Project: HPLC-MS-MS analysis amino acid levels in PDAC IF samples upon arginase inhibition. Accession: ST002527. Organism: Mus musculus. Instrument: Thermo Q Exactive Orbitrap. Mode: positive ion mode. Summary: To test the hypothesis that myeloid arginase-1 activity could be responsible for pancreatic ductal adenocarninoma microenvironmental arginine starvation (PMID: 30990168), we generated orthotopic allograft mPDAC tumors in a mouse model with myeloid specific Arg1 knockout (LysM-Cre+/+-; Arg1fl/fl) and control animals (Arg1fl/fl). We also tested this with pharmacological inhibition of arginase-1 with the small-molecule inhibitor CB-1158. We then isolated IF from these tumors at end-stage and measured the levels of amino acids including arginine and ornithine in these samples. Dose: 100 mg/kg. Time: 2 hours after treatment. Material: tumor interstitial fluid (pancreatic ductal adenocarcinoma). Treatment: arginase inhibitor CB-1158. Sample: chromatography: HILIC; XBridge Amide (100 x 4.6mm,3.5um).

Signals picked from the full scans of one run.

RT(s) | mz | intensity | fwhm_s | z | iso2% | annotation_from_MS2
527 | 84.0443 | 3.9e6 | 12 | 1 | - |
527 | 298.0630 | 2.5e6 | 20 | - | - |
527 | 193.1544 | 1.5e6 | 6 | - | - |
527 | 79.0429 | 1.0e6 | 13 | - | - |
529 | 147.0762 | 1.6e8 | 10 | 1 | 1 | C5H10N2O3 [M+H]+
529 | 130.0497 | 8.9e7 | 12 | 1 | 1 |
529 | 76.0757 | 1.9e7 | 6 | 1 | - |
529 | 151.1438 | 1.7e7 | 10 | 1 | - |
529 | 114.0661 | 5.2e6 | 20 | - | - |
529 | 171.0761 | 4.8e6 | 12 | 1 | - |
529 | 104.0705 | 3.0e6 | 6 | 1 | - |
529 | 170.0921 | 1.4e6 | 22 | 1 | - |
529 | 169.0581 | 1.3e6 | 9 | - | - |
529 | 148.0724 | 1.2e6 | 10 | - | - |
529 | 101.0708 | 9.5e5 | 12 | - | - |
530 | 148.0790 | 9.2e6 | 10 | 1 | - |
530 | 165.0877 | 4.7e6 | 4 | - | - |
530 | 238.0446 | 1.4e6 | 10 | - | - |
530 | 147.0825 | 9.7e5 | 10 | - | - |
532 | 146.1175 | 6.1e7 | 9 | 1 | - |
532 | 216.0628 | 3.0e7 | 12 | 1 | 1 |
532 | 76.0756 | 1.6e7 | 12 | - | - |
532 | 185.0320 | 9.6e6 | 9 | 1 | 6 |
532 | 79.9896 | 6.8e6 | 7 | - | - |
532 | 223.9718 | 1.5e6 | 10 | - | - |
532 | 126.1024 | 1.2e6 | 27 | 1 | - |
532 | 198.0522 | 1.1e6 | 13 | 1 | - |
532 | 207.0139 | 9.6e5 | 10 | - | - |
533 | 160.1329 | 5.8e7 | 6 | 1 | - | C8H18NO2+
533 | 134.0446 | 9.1e6 | 12 | 1 | - | C4H7NO4 [M+H]+
533 | 156.0765 | 7.7e6 | 14 | 1 | 1 | histidine, C6H9N3O2 [M+H]+
533 | 162.0758 | 3.5e6 | 10 | 1 | 13 |
533 | 139.0551 | 1.9e6 | 10 | - | - |
533 | 203.2227 | 1.2e6 | 10 | 1 | - |
533 | 110.0568 | 1.0e6 | 6 | - | - |
535 | 254.0187 | 1.0e7 | 13 | 1 | 7 |
536 | 222.9878 | 6.6e6 | 9 | 1 | 12 |
536 | 114.0315 | 1.5e6 | 9 | - | - |
536 | 81.9877 | 1.1e6 | 7 | - | - |
537 | 209.9563 | 7.2e6 | 10 | 1 | 13 |
